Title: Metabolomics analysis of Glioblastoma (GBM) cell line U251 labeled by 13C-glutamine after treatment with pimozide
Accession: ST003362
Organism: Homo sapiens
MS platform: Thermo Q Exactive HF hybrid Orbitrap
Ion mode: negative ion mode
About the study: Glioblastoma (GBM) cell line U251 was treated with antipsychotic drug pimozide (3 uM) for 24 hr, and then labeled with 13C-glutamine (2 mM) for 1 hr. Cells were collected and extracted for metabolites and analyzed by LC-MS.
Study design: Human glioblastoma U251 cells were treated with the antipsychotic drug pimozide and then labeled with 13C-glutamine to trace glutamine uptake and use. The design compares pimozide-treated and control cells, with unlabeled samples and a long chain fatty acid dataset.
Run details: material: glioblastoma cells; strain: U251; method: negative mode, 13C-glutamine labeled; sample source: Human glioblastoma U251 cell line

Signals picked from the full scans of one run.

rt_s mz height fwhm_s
444 168.981 1.6e5 3
444 69.009 1.7e5 179
445 300.048 2.9e5 3
445 168.043 9.0e5 5
445 289.986 4.5e5 3
445 154.012 2.7e5 3
445 664.117 2.1e5 4
445 114.019 1.7e5 3
445 304.002 1.7e5 3
445 214.033 4.9e5 3
445 287.049 4.2e5 2
445 305.960 2.5e5 4
445 215.992 2.3e5 4
446 309.031 1.8e5 2
446 88.040 8.1e5 3
446 237.973 6.8e5 3
446 115.003 3.1e5 3
446 201.021 1.4e5 3
446 242.079 2.1e5 5
446 296.051 1.3e5 5
446 334.125 1.2e5 3
447 274.104 2.6e5 3
447 83.036 1.3e5 20
447 134.047 5.1e5 24
448 168.991 3.1e5 3
448 236.024 2.9e5 3
450 275.088 3.3e5 3
451 287.994 1.8e5 3
451 247.984 4.6e5 3
451 315.971 2.4e5 3
451 103.015 2.1e5 29
451 129.976 1.6e5 14
451 278.015 1.6e5 3
451 96.969 8.7e5 4
451 78.959 6.9e5 3
451 299.997 5.3e5 3
451 192.018 4.3e5 3
451 367.985 1.3e5 3
453 132.868 1.2e5 7
454 188.972 1.6e5 27
